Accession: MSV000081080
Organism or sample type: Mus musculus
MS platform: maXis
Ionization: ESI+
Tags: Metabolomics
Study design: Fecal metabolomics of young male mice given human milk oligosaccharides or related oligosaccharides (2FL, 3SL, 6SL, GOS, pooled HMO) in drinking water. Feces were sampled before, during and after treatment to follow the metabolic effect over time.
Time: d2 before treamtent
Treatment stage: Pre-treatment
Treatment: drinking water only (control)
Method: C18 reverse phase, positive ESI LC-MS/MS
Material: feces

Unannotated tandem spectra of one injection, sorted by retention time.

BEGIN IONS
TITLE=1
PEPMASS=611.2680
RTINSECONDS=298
136.9225 72
138.0941 32
145.0287 23
154.9299 35
162.0509 36
172.9410 54
177.0554 100
178.0600 35
180.1032 39
195.9597 41
213.1628 22
287.1397 34
301.1551 27
337.2515 22
373.2746 22
395.2216 32
411.1866 28
413.2357 54
413.2619 44
414.2647 35
415.2653 49
433.2385 23
437.1791 36
471.2739 29
489.2926 54
511.2004 32
512.2976 23
609.3378 23
END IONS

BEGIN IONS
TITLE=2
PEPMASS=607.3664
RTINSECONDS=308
112.0883 4
136.9226 6
145.1026 4
177.0608 5
194.1070 4
271.1360 5
289.1566 10
381.3116 5
413.2687 18
414.2687 13
451.2516 6
465.2472 4
469.2615 23
470.2665 4
485.2551 11
487.2715 59
487.3668 5
488.2764 8
489.2754 6
505.2790 5
535.3419 16
536.3543 8
567.2278 23
568.2392 6
569.2357 6
585.2341 13
586.2386 7
607.3656 100
END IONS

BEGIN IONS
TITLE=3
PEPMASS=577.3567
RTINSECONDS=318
116.0691 2
142.9391 4
158.0973 1
176.1073 3
188.1448 2
245.1641 1
263.1407 2
289.1910 8
290.1924 1
317.1849 4
447.2952 2
455.3072 2
505.3357 59
506.3384 15
507.3403 4
577.3563 100
END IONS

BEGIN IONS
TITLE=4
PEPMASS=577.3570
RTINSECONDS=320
289.1906 2
447.2935 1
455.3126 1
505.3352 44
506.3384 13
507.3405 3
577.3565 100
END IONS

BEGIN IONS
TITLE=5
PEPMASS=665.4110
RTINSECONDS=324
107.0862 2
147.0831 2
165.1356 2
180.1044 3
193.1231 2
212.1487 2
251.1860 3
259.1788 3
369.2639 3
399.2272 2
410.4238 2
443.2625 2
469.2696 2
470.2645 4
471.2856 3
472.2811 4
489.2871 3
490.2986 2
551.2296 3
559.2657 2
569.2551 3
587.2707 2
593.3876 19
594.3926 4
595.3994 2
599.2896 2
663.4183 2
665.4095 100
END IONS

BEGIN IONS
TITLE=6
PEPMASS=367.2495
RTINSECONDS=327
91.0558 12
95.0855 7
134.0671 6
135.1217 7
136.0888 8
149.1454 6
159.1199 6
161.1335 11
165.0701 6
181.0891 6
183.1255 7
193.1241 6
199.0226 6
223.1419 6
229.0807 7
236.1267 6
236.2458 7
241.0952 7
253.1984 9
260.1060 6
274.9182 6
280.1309 8
295.1281 7
330.2837 7
349.1482 6
365.2339 22
365.2684 15
367.2485 100
END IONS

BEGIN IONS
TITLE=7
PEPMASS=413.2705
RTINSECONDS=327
93.0705 19
107.0843 26
109.0998 20
121.1012 22
131.0856 18
133.1019 18
135.0796 20
145.1039 37
147.1178 21
149.1314 18
159.1195 26
161.1337 28
171.1185 22
173.1352 23
175.1484 19
199.1517 24
201.1629 20
211.1524 18
213.1650 23
227.1788 18
229.1989 19
286.1492 33
337.2071 35
353.1805 23
355.2202 20
397.3153 23
411.2387 19
413.2692 100
END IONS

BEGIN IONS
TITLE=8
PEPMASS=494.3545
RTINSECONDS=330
107.0502 13
123.0467 38
133.1042 17
135.0833 20
149.0988 100
150.0988 17
179.1459 16
187.1157 13
204.0735 12
217.0871 18
301.1607 15
305.2494 13
315.1830 12
324.1396 12
327.1547 15
333.2481 61
334.2462 14
360.2981 14
365.2094 31
397.2719 12
409.3300 13
429.2371 15
431.2554 34
437.2734 12
447.2434 18
449.2624 36
465.2563 26
494.3573 33
END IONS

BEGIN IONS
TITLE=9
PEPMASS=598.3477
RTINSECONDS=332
97.0680 3
107.0854 2
118.0650 2
134.0617 2
144.0466 4
146.0628 17
147.0647 3
147.1194 3
161.1360 2
162.0581 100
163.0595 18
180.1045 4
190.0532 38
191.0562 9
195.1419 3
201.1697 3
208.0640 53
209.0676 5
287.2414 2
337.2600 2
353.2520 3
355.2673 9
356.2748 4
371.2667 3
373.2787 3
457.2611 6
483.3078 2
END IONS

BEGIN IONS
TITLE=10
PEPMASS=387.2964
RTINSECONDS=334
93.0721 28
95.0863 30
105.0717 53
107.0873 22
109.1020 22
119.0865 36
131.0882 25
133.1028 49
135.1193 33
143.0874 23
145.1035 41
147.1199 82
149.1356 29
159.1200 100
161.1349 50
173.1360 36
175.1508 27
177.1300 39
185.1365 34
187.1509 26
189.1319 24
199.1521 43
201.1677 24
213.1677 52
319.2461 23
337.2581 38
369.2850 91
370.2885 32
END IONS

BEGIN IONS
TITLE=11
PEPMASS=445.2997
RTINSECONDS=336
85.0321 3
95.0867 4
105.0710 2
133.0992 3
137.1003 2
145.1072 3
146.1083 3
147.1187 7
153.1007 2
157.1032 2
159.1192 3
161.1373 3
173.1013 4
175.1167 3
175.1505 3
211.1507 2
241.1976 2
335.1974 2
369.2832 4
383.2185 2
429.2348 5
442.3588 5
443.2947 100
443.3606 5
445.2976 40
END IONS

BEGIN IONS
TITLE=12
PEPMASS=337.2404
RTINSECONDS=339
80.0533 4
116.9830 4
124.1119 5
126.0586 4
134.1022 4
147.1182 6
152.0121 4
171.0339 4
179.1192 4
181.0775 4
182.0311 4
211.1615 4
216.1682 4
223.1154 4
224.1319 4
234.1370 4
236.0329 4
237.0755 4
265.0226 4
266.0333 4
275.1302 6
278.0861 4
282.0312 8
319.2155 4
320.2144 4
331.1779 5
335.2215 13
337.2387 100
END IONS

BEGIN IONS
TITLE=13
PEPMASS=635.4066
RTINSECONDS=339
246.0402 1
385.2245 1
505.3376 1
563.3849 27
564.3866 8
565.3916 3
635.4067 100
END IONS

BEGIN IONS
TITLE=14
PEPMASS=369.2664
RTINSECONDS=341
93.0746 10
96.0867 8
107.0500 12
107.0862 8
110.0616 9
137.0993 15
149.1351 13
159.1179 14
163.1426 13
173.1381 11
175.0319 9
187.1513 9
189.1668 10
201.0671 9
213.1245 8
215.0577 11
226.1719 10
229.0721 9
231.0471 10
231.0804 9
247.1386 8
294.2462 8
317.2007 8
321.1002 9
333.1774 10
355.2706 10
367.2498 43
369.2657 100
END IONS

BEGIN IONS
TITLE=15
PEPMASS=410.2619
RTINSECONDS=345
105.0707 74
122.9813 35
131.0844 35
133.0995 35
145.1025 44
149.1369 42
157.1061 48
159.1188 44
161.1331 56
165.0919 35
167.1391 47
175.1488 42
215.1773 100
221.1057 35
223.1472 42
237.0838 39
269.1926 49
307.1827 41
309.2590 48
321.1744 36
335.1900 61
337.2568 35
353.2064 38
364.8820 36
365.2087 46
371.2129 37
392.2562 46
395.2952 69
END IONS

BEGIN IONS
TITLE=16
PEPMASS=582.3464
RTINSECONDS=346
128.0490 4
133.1042 2
145.0976 2
146.0613 100
147.0649 6
149.1353 2
159.1195 3
162.0563 7
173.1330 2
174.0563 60
175.0594 8
181.1174 2
190.0488 4
192.0683 55
193.0709 10
199.1518 2
208.0636 3
243.2097 2
255.2062 2
309.2583 3
337.2587 5
338.2585 2
355.2625 11
356.2672 2
359.1588 2
373.2795 2
483.3474 2
580.3643 2
END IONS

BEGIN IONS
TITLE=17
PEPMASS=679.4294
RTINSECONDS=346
81.0699 3
86.0941 3
89.9422 3
124.0837 3
163.0379 3
179.1449 5
192.0672 3
205.0977 3
256.1453 3
263.1378 4
267.1712 4
269.1355 3
337.2315 5
365.2308 5
367.2419 3
369.1852 4
383.6830 3
428.0288 4
540.0974 3
578.2585 4
593.7394 5
607.4116 7
614.9583 3
622.4156 3
642.3989 3
661.4557 3
677.4429 3
679.4302 100
END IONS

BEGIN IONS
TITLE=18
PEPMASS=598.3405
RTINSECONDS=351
144.0455 3
146.0607 2
162.0560 100
163.0587 9
190.0510 57
191.0547 8
199.1508 2
208.0617 69
209.0643 10
227.1431 2
245.1547 3
273.1844 3
337.2532 3
355.2642 37
356.2670 12
END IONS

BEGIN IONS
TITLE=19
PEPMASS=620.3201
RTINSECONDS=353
208.0614 3
230.0428 100
231.0463 13
355.2658 4
413.2660 27
414.2668 8
540.0043 4
620.3183 59
END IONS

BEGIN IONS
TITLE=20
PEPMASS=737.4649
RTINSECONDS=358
112.0507 4
165.0917 4
186.1340 4
266.0334 4
299.0573 4
345.2026 4
351.6833 5
360.2590 6
399.6845 4
429.1412 4
437.1895 6
438.7277 4
443.2614 4
448.6938 4
455.7112 4
473.5708 4
489.2244 4
492.7704 4
500.0876 4
574.9799 5
576.3297 4
599.7133 4
628.9895 4
665.4476 18
666.4487 7
671.7056 4
735.3869 5
737.4652 100
END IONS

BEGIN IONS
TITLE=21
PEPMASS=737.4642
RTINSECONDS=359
119.0896 4
135.0830 4
149.1309 4
157.1116 4
169.0437 4
177.0584 4
177.0928 4
241.1919 5
244.1307 4
264.1430 4
275.0808 4
276.2062 5
277.2144 6
312.2003 5
333.1860 7
355.2619 4
409.2045 5
411.2728 6
421.8419 4
463.6685 4
471.3150 4
496.5239 5
547.3340 4
571.2854 4
623.4176 4
665.4441 8
666.4281 4
737.4661 100
END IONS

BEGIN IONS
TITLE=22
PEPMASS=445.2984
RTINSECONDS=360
85.0285 10
109.0670 7
109.0985 9
123.1173 8
135.0788 8
149.0955 13
149.1342 8
150.1337 7
153.0978 9
159.1152 8
161.0972 7
163.1103 8
173.1310 8
174.1295 12
175.1144 10
191.1042 11
211.1443 7
235.1028 10
287.2070 12
306.2780 15
307.2748 7
349.2060 7
410.2566 8
429.3164 6
443.2420 9
443.2766 10
443.3094 9
445.3015 100
END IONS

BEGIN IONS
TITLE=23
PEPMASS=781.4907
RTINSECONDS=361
127.0611 6
135.1176 9
161.1291 13
163.0367 6
163.1467 6
175.1465 9
181.1233 8
195.1382 6
243.2112 10
247.1669 8
257.2240 6
261.1917 6
293.2140 6
339.2710 13
351.2022 7
357.2793 98
358.2818 12
360.1248 7
367.2495 10
437.1925 14
437.2854 6
438.1980 7
446.0276 6
563.7468 7
571.5048 6
682.1890 6
720.4056 6
781.4890 100
END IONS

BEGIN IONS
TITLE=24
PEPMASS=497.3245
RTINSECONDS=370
107.0845 8
135.1178 8
159.0234 9
160.1259 7
184.0740 25
191.1442 10
195.0614 8
199.1501 8
231.1507 7
263.1426 10
282.1621 8
327.1871 10
333.2504 8
335.1891 9
336.1854 8
355.2279 7
357.2844 13
358.2730 8
367.2112 24
413.2398 14
428.1660 8
431.2488 9
449.2589 12
467.2636 14
479.3158 17
480.3113 11
495.3176 12
497.3240 100
END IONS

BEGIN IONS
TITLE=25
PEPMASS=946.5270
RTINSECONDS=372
116.0696 48
229.1581 54
263.1400 62
264.1432 24
271.1456 29
287.1768 66
315.1714 100
316.1760 23
384.2224 54
412.2243 85
428.2530 37
429.2541 25
438.2375 69
456.2493 48
462.2379 88
463.2432 32
497.3128 30
523.3402 30
541.3359 37
542.3378 32
569.3371 52
577.3022 70
603.3146 36
604.3173 27
640.3800 23
716.4039 74
718.3868 34
831.4653 61
END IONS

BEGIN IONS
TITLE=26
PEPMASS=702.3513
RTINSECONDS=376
114.0586 11
119.0850 12
120.0808 11
136.1224 12
307.2237 15
309.2531 11
319.2008 12
347.0939 11
355.2646 11
357.2765 22
369.2817 11
388.1124 10
401.0007 13
405.2595 12
406.5011 13
419.2781 11
436.0457 13
447.2376 12
464.1696 12
467.2151 11
471.2889 11
473.8040 10
539.2495 11
539.3198 21
614.9042 12
681.3641 11
685.5054 11
702.3574 100
END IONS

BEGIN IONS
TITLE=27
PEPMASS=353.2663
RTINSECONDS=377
93.0734 12
113.0755 5
131.0840 8
132.0958 4
151.0329 4
171.0445 4
173.1326 5
177.1348 4
179.1061 4
181.0883 4
186.1254 5
187.1493 6
193.0006 4
195.0414 4
197.1069 4
211.1470 7
215.1809 5
232.9307 5
257.2259 4
261.1223 5
270.9089 6
289.2141 5
307.0748 4
329.1000 5
330.3743 4
338.1630 4
351.2488 7
353.2646 100
END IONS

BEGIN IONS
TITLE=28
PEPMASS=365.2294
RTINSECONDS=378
74.0572 10
81.0701 12
98.9727 10
109.0656 21
123.0396 10
133.1078 10
155.0744 10
174.0239 10
187.1424 19
199.1452 17
218.9802 10
227.1448 18
228.0535 10
231.1773 10
233.1735 11
246.0090 11
250.0959 11
264.0136 12
274.0855 10
281.1371 12
282.0276 40
300.8918 11
309.1513 12
311.8942 11
332.1617 12
348.7065 10
363.2545 16
365.2278 100
END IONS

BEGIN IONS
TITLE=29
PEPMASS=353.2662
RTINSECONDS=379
59.9641 11
95.0852 13
105.0675 10
118.0785 10
121.0987 19
145.0188 11
148.0921 10
149.0920 15
161.0955 11
163.0823 11
172.9479 10
179.0327 17
186.0768 12
189.1655 10
205.1300 10
207.8096 10
230.1430 15
232.9248 10
233.0917 12
243.1500 10
260.1403 12
261.8185 11
294.1542 13
323.1540 14
332.1620 10
340.2282 16
351.2571 22
353.2661 100
END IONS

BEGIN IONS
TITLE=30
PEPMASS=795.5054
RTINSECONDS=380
104.1105 3
113.0608 3
123.1191 3
161.1319 3
184.0791 5
229.1508 3
263.1365 6
280.1516 3
339.1254 3
371.2931 10
374.2760 3
406.2963 3
412.7130 3
424.2540 4
429.2642 3
434.2209 3
459.3462 3
477.0417 3
486.1945 3
505.3419 3
521.7214 4
542.3074 3
607.8358 3
620.2924 4
649.4492 3
738.4963 3
753.9485 4
795.5066 100
END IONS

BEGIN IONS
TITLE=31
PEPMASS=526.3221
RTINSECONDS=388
146.0909 8
165.0889 8
173.0995 10
188.1461 8
194.1070 7
201.0732 7
208.1192 7
222.1275 12
268.1675 10
269.1855 7
281.1206 7
283.0270 7
300.2337 8
301.2265 8
320.8828 19
322.9550 8
323.2357 7
355.3195 7
380.8425 7
383.1507 7
461.2724 9
461.8248 7
486.5013 8
490.3110 53
490.8146 23
491.3127 16
507.2682 10
526.3199 100
END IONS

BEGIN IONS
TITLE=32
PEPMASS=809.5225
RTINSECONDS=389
93.0735 1
119.0851 1
135.1153 1
159.0783 1
181.1232 1
185.0964 1
237.1581 1
239.1770 1
308.3063 1
327.2832 1
335.2204 1
351.2549 1
379.6642 1
403.1887 1
422.2133 1
453.8961 1
481.2758 1
483.3113 1
506.1020 1
530.2425 1
551.7375 1
588.1334 1
600.8669 1
737.5040 7
738.5031 3
739.5091 1
807.4233 1
809.5222 100
END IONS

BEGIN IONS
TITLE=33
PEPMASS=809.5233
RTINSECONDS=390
204.1066 1
309.0959 1
335.1887 1
351.2517 1
386.2350 1
419.1840 1
421.6664 1
438.3944 1
455.3248 1
461.7271 1
479.2829 1
498.0266 1
587.6329 1
629.5825 1
634.5905 1
691.0813 1
730.2765 1
737.4990 5
738.5059 4
739.5122 1
807.3950 1
809.5231 100
END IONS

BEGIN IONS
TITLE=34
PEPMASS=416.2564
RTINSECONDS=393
119.0845 60
121.1026 41
126.0593 43
131.0858 38
135.1157 38
145.0980 41
153.0920 60
161.1335 56
165.0840 70
174.0926 66
184.0701 66
201.1637 52
211.0694 40
232.1250 43
234.1615 38
277.9203 37
285.2592 37
299.2408 37
302.8853 52
308.9050 39
321.8933 40
331.2139 56
363.1608 54
380.2339 37
381.2466 42
399.3228 47
400.1535 45
416.2539 100
END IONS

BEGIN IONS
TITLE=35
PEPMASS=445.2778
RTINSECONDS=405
93.0659 9
99.0013 8
104.0750 7
135.1159 7
143.0840 11
145.0730 9
171.0344 9
174.0938 8
187.1506 11
191.1067 11
203.0997 8
209.0784 8
211.1494 8
235.9018 7
244.1215 9
249.0443 7
251.1160 8
289.1799 8
307.1474 9
318.2499 7
327.8828 8
403.9323 8
409.2680 30
409.7745 16
419.1777 8
425.3383 13
427.3555 8
445.2781 100
END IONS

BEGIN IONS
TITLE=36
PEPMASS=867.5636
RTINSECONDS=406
176.1350 1
185.0964 1
189.1072 1
201.1211 1
284.1586 1
291.2293 1
420.2303 1
430.2903 1
433.1950 1
465.2949 1
477.2240 1
489.2940 1
556.0791 1
565.3619 1
605.2995 1
702.3148 1
719.4505 1
736.3449 1
737.5327 1
749.6641 1
773.4617 1
795.5429 4
796.5392 2
797.5457 1
849.5233 1
852.0340 1
864.7791 1
867.5638 100
END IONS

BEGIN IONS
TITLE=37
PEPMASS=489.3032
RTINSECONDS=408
87.0412 10
133.1040 10
149.0972 11
150.9850 9
155.0943 9
166.0074 9
172.0994 9
174.0589 9
205.0763 9
215.1059 10
221.1215 9
229.1991 13
242.1097 9
243.0846 9
261.1034 11
319.1951 9
320.1946 11
332.2238 9
337.2051 52
338.2036 13
342.0313 9
355.2173 51
430.9343 9
433.2350 14
453.2894 13
487.3269 9
487.3795 28
489.3005 100
END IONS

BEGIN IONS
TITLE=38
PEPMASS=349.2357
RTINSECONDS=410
106.9029 14
110.0688 14
111.0428 15
131.0858 23
151.0742 25
173.1337 16
177.0346 14
177.0532 14
179.1038 15
185.1156 15
195.0363 14
208.0937 18
218.1166 14
225.1274 14
235.1056 17
253.1757 15
261.0987 22
265.0858 18
269.9222 16
303.0757 14
304.2327 15
308.2019 13
315.1861 13
320.1982 16
326.8613 15
334.9325 14
347.2589 14
349.2329 100
END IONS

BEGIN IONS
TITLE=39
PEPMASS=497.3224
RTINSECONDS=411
57.0387 4
112.9952 4
116.0695 4
155.1390 5
159.1234 4
163.0747 5
163.1610 4
173.1309 7
174.0948 5
188.0807 5
199.0824 4
201.1268 5
226.0019 5
235.1723 6
241.1237 4
260.1420 5
262.8778 5
284.2458 5
299.9135 4
322.8853 4
337.1964 5
386.1487 4
451.8189 4
477.2907 6
479.3149 9
484.3333 4
495.3007 10
497.3252 100
END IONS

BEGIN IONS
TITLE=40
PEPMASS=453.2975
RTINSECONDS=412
106.0351 8
107.0858 15
121.0970 11
136.1131 8
145.0595 8
161.1313 9
169.0201 10
173.1361 8
181.0350 10
189.1318 12
248.0217 9
266.0319 13
280.2980 9
315.2352 8
317.2368 9
329.1941 9
333.1663 11
337.2023 15
350.8651 8
355.2170 12
359.8720 10
375.2997 8
379.8540 11
418.2115 8
447.2530 13
451.2934 9
451.3374 9
453.2970 100
END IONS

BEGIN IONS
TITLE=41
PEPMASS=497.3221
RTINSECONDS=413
116.0609 5
121.1003 6
125.0990 5
135.1198 6
160.1180 5
181.0911 5
187.0217 6
202.0978 5
224.9273 5
275.1325 7
297.9578 5
311.8770 6
337.2025 9
341.0978 5
345.2076 5
364.2220 5
370.8954 5
375.0186 5
387.8539 5
399.3105 6
400.8533 5
411.9984 5
419.8351 6
435.8587 6
440.7490 5
479.2761 5
495.3087 18
497.3204 100
END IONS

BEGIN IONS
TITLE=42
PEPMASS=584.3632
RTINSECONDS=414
95.0536 6
117.0890 5
136.0736 6
146.0608 4
148.1211 5
197.0820 4
201.0958 7
214.0489 14
215.1815 4
230.1118 4
274.2898 4
297.2205 5
299.1420 5
317.2133 7
335.1215 7
371.2363 4
379.2924 4
414.2046 5
427.3714 4
461.2912 4
480.3343 4
495.0142 4
545.2073 4
548.3513 44
548.8565 24
548.9401 5
549.3523 5
584.3633 100
END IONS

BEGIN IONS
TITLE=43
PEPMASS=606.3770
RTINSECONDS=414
121.1047 6
131.0727 6
141.9755 6
254.1554 7
261.2719 7
269.1451 6
278.0958 6
321.2410 7
327.1829 9
331.2206 9
335.1259 9
336.9690 6
349.2310 12
363.1226 6
364.7154 6
415.1680 7
443.2519 6
447.2417 7
511.5908 7
517.3217 8
570.3641 46
570.8665 33
571.3657 13
571.8742 7
581.3241 6
602.8372 10
603.3816 10
606.3749 100
END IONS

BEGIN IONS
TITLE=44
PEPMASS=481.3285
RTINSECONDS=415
95.0478 8
109.1051 8
116.0695 6
121.1027 6
149.0929 11
161.0653 7
164.0536 6
164.1605 7
187.1450 6
196.0758 7
203.0400 6
203.0655 6
210.1114 7
243.1004 7
255.0688 7
264.1073 8
300.8901 8
315.2211 6
315.6801 7
337.2082 8
337.3815 8
343.2238 13
354.9488 6
358.0567 6
367.1915 6
445.2695 6
463.3054 10
481.3265 100
END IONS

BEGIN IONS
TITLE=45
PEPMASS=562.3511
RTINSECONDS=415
126.8976 6
147.1236 5
165.0928 5
174.0586 4
174.0939 5
197.1315 7
204.0781 5
226.9503 4
254.2077 5
259.1266 5
301.1749 5
302.1520 4
328.1885 5
333.1337 4
335.1265 12
336.1221 5
349.2259 5
425.1841 4
446.8634 4
456.3347 4
493.3304 4
497.3188 6
526.3394 24
526.8437 37
527.8506 7
559.3573 6
560.3207 8
562.3513 100
END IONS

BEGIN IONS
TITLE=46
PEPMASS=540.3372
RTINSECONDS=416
95.0904 8
112.0820 7
131.0684 5
132.0753 9
145.1025 5
149.1292 6
151.1167 5
194.0765 5
201.0957 9
207.0486 6
226.1243 7
230.1146 6
237.1304 5
285.1484 5
289.0789 5
301.1417 8
343.2225 5
355.2136 16
414.9955 5
418.2640 6
427.1002 5
446.8168 5
453.1969 5
504.3247 41
504.8225 23
505.3261 8
505.8297 7
540.3347 100
END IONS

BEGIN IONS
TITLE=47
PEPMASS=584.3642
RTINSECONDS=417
148.0049 7
161.0954 8
165.0853 8
175.1443 7
181.0883 7
185.1304 7
230.1207 14
234.1550 7
244.0278 7
259.1808 7
279.2270 19
287.2060 7
301.1415 13
302.1423 7
337.2029 12
351.1833 7
359.8739 7
382.6951 7
428.8252 8
485.3574 8
517.3801 8
540.3746 7
547.3657 12
548.3550 38
548.8541 35
549.3505 12
582.3524 10
584.3641 100
END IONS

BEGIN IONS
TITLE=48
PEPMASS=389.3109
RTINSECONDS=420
95.0873 26
107.0865 50
119.0878 28
121.1025 28
131.0866 21
133.1032 58
135.1192 58
145.1029 22
147.1187 58
149.1350 42
159.1185 24
161.1353 49
163.1503 20
175.1133 23
175.1517 45
187.1500 36
189.1299 20
189.1664 26
201.1679 35
203.1838 24
215.1848 45
229.1994 20
243.2145 24
249.1878 22
261.1885 36
289.2225 21
339.2732 22
371.2990 100
END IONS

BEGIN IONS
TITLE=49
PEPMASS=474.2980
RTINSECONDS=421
131.0629 6
143.1076 6
149.1366 8
153.0635 6
165.0895 10
172.0732 10
174.0870 6
181.0778 7
193.1610 6
201.0968 6
205.1217 8
214.1274 6
231.1263 6
241.1485 6
259.1377 10
262.9101 6
283.2076 8
297.0670 6
337.1099 6
353.1999 6
355.1275 9
399.7794 6
438.2850 76
438.7878 29
439.2898 7
439.3478 7
439.7897 8
474.2971 100
END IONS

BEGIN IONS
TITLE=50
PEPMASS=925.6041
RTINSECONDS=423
158.9604 2
205.1586 2
210.1603 2
274.2337 2
301.1395 10
302.1404 3
303.1454 2
377.2198 2
427.2112 2
452.3386 2
477.3367 2
543.1416 2
561.3605 2
564.6766 2
573.8258 2
671.9723 2
672.8538 2
685.3854 2
687.2599 2
692.5759 2
839.3098 2
853.5823 4
854.5880 2
921.9894 4
922.6553 2
922.9925 2
923.2343 2
925.6025 100
END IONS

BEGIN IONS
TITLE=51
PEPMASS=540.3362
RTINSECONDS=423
97.0663 8
103.0494 7
121.1024 8
125.0589 8
131.0732 8
185.0990 7
214.1125 8
260.1644 12
263.1988 8
264.9122 7
299.0258 9
301.1369 14
305.1830 8
324.3211 7
351.1461 8
355.2049 10
397.9290 7
409.3595 7
429.3175 7
450.7418 7
467.2276 8
497.3563 9
501.8085 7
504.8288 9
511.3363 13
511.8382 8
513.3546 9
540.3358 100
END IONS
